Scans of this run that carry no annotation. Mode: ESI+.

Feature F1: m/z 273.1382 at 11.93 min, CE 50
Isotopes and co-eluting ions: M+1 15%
m/z | 180.0809 | 140.6429 | 91.7832 | 104.1088
height | 100 | 61 | 58 | 55

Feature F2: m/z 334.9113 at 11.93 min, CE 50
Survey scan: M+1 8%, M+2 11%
m/z | 59.3999 | 314.5570 | 68.3532 | 77.4235 | 54.7394 | 85.5409
height | 100 | 95 | 94 | 92 | 91 | 88

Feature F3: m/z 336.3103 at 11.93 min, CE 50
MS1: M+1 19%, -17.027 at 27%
m/z | 173.1759 | 192.5577 | 58.3506 | 86.9203
height | 100 | 95 | 89 | 88

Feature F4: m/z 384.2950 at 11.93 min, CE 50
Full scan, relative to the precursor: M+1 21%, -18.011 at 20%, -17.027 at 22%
m/z | 228.4249 | 228.0639 | 293.3350 | 65.3480
height | 100 | 95 | 92 | 92

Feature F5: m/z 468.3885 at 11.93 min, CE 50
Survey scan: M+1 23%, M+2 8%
m/z | 177.2718 | 99.2300 | 80.7770 | 312.6560 | 153.5125 | 154.0979 | 124.7389 | 171.4717 | 72.4202 | 119.8902
height | 100 | 95 | 94 | 88 | 86 | 84 | 83 | 83 | 82 | 69

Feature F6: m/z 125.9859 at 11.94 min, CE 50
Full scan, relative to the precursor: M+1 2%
m/z | 84.9596 | 71.2565 | 72.3477 | 112.5651
height | 100 | 38 | 37 | 36

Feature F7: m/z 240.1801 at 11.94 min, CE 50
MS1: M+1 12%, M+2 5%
m/z | 52.7914 | 68.6228 | 73.7165 | 51.5916 | 93.2582 | 173.3882 | 190.2200
height | 100 | 90 | 87 | 83 | 82 | 82 | 79

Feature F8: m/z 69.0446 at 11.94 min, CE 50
m/z | 69.0447 | 66.9216
height | 100 | 11

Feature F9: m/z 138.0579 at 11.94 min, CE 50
m/z | 76.0304 | 91.0498 | 51.9035 | 53.0751
height | 100 | 54 | 30 | 29

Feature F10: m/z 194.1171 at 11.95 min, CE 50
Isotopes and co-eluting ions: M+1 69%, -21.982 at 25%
m/z | 135.0440 | 194.1167 | 58.0650 | 107.0493 | 176.0712
height | 100 | 46 | 41 | 25 | 9

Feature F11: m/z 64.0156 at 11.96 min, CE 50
m/z | 54.7183 | 53.4332 | 49.4880
height | 100 | 90 | 89

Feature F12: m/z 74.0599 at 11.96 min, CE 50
m/z | 46.0651 | 74.0601
height | 100 | 10

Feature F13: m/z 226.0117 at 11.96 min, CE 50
m/z | 141.2783 | 88.6106 | 69.8412 | 92.5196 | 174.0804 | 112.5468 | 89.2023
height | 100 | 100 | 96 | 95 | 91 | 90 | 89

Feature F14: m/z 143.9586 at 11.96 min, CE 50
m/z | 72.0808 | 92.1039 | 94.5215 | 42.5112 | 99.1569 | 81.8296 | 84.7150 | 44.7060
height | 100 | 30 | 29 | 29 | 29 | 29 | 28 | 27

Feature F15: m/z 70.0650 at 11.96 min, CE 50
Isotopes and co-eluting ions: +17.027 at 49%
m/z | 70.0650 | 58.3292
height | 100 | 18

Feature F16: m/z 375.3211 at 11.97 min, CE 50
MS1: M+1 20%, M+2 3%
m/z | 51.6178 | 51.8325 | 76.7749
height | 100 | 92 | 89

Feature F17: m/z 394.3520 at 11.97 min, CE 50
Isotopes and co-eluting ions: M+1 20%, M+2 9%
m/z | 323.2556 | 122.9059 | 61.9682 | 260.5792 | 63.8051 | 94.8281
height | 100 | 89 | 83 | 73 | 66 | 65

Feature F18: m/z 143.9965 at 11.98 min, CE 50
m/z | 72.0810 | 54.9011 | 51.9087 | 89.7437
height | 100 | 29 | 27 | 27

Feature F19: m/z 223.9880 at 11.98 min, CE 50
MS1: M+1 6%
m/z | 199.0268 | 55.2048
height | 100 | 94

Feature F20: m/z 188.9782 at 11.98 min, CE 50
m/z | 46.7994 | 61.7069 | 120.9645 | 43.4367 | 94.5844 | 69.7470 | 53.6182
height | 100 | 86 | 85 | 81 | 79 | 76 | 75

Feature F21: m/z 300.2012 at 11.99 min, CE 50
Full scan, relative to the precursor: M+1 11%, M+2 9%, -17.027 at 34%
m/z | 115.3687 | 94.5813 | 55.5581 | 72.3298 | 148.0882 | 90.0877 | 137.7739 | 105.6431 | 82.5172 | 139.5853 | 55.5744 | 177.6812
height | 100 | 96 | 94 | 94 | 92 | 91 | 85 | 82 | 80 | 79 | 78 | 77

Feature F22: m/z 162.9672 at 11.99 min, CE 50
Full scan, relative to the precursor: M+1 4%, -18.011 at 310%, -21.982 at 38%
m/z | 96.4896 | 80.9039 | 101.7466
height | 100 | 89 | 87

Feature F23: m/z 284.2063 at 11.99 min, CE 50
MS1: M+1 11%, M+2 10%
m/z | 88.1769 | 70.3209 | 70.7598
height | 100 | 100 | 88

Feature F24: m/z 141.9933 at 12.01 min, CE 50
m/z | 118.9673 | 82.1374 | 100.3351 | 87.4886 | 119.1453
height | 100 | 96 | 93 | 93 | 77

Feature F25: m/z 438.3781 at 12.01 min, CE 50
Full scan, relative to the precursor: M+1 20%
m/z | 50.5900 | 135.5595 | 185.3002 | 143.9784 | 58.2752
height | 100 | 97 | 94 | 91 | 87

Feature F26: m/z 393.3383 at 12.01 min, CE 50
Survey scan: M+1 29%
m/z | 322.2525 | 68.4247 | 66.9365 | 136.5504 | 138.4604 | 109.2199 | 72.6353 | 251.1676 | 131.4150
height | 100 | 31 | 28 | 28 | 26 | 26 | 25 | 25 | 25

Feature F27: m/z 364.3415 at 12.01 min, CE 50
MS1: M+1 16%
m/z | 147.8200 | 247.1747 | 115.8949 | 205.9094
height | 100 | 90 | 88 | 79

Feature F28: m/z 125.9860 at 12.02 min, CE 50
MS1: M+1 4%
m/z | 84.9596 | 94.0176 | 45.7686 | 40.0653 | 82.7654 | 114.7783
height | 100 | 84 | 71 | 69 | 62 | 57

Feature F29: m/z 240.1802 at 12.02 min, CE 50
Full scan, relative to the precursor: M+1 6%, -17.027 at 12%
m/z | 54.0692 | 174.8449 | 138.1079 | 176.9060 | 170.1766 | 88.1139 | 172.8136 | 187.1923 | 110.1102 | 176.9563 | 206.7732 | 70.0902 | 149.1094 | 87.9920 | 52.9154 | 146.9048 | 170.0502 | 220.1263 | 184.2360 | 155.1804 | 119.0596 | 51.9398 | 77.9568
height | 100 | 93 | 92 | 87 | 86 | 83 | 81 | 81 | 81 | 80 | 78 | 76 | 75 | 73 | 73 | 73 | 73 | 72 | 68 | 68 | 68 | 67 | 64

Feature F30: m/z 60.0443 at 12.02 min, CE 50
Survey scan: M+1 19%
m/z | 60.0443 | 43.0178 | 42.0337
height | 100 | 35 | 2

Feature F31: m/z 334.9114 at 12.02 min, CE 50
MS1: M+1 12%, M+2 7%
m/z | 65.5523 | 51.0463 | 74.5894 | 107.5354 | 116.8274 | 68.7353 | 134.8088
height | 100 | 85 | 80 | 77 | 76 | 75 | 70

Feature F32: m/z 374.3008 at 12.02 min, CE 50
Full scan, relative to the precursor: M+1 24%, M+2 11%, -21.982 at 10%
m/z | 223.7959 | 284.3286 | 226.7507 | 97.9301
height | 100 | 89 | 88 | 79

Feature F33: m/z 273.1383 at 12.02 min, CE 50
m/z | 167.0726 | 180.0803 | 264.1797 | 266.2114 | 61.8959
height | 100 | 85 | 71 | 67 | 64

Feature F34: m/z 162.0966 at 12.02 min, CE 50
m/z | 115.0881 | 87.0742 | 162.0974 | 45.0107 | 51.0774
height | 100 | 10 | 9 | 7 | 7

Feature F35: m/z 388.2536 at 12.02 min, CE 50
m/z | 109.9077 | 203.8391 | 118.6485 | 228.6395 | 50.4002
height | 100 | 85 | 83 | 82 | 81

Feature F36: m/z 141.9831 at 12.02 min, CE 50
m/z | 84.1911 | 53.4262 | 118.9675 | 89.7910 | 74.4996 | 94.4750 | 68.3637 | 71.3146 | 119.9137
height | 100 | 96 | 91 | 90 | 87 | 82 | 81 | 79 | 76

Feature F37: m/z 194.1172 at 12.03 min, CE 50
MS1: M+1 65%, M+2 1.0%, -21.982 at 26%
m/z | 135.0439 | 194.1171 | 58.0650 | 107.0492 | 82.9887
height | 100 | 48 | 33 | 21 | 8

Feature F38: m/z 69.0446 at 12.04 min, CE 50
m/z | 69.0448
height | 100

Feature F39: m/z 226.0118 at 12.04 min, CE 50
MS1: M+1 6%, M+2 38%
m/z | 94.0466 | 90.2212 | 94.0569 | 57.3333 | 59.7856 | 115.1185 | 137.6832
height | 100 | 99 | 99 | 99 | 86 | 86 | 84

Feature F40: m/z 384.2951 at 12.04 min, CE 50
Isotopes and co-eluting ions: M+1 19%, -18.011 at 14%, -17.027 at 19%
m/z | 112.4334 | 174.4625 | 227.0927 | 99.7854 | 119.7788 | 53.0584 | 186.6337 | 148.7683
height | 100 | 88 | 81 | 80 | 73 | 69 | 66 | 65

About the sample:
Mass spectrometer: Thermo Orbitrap Exploris 240
Run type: blank
Title: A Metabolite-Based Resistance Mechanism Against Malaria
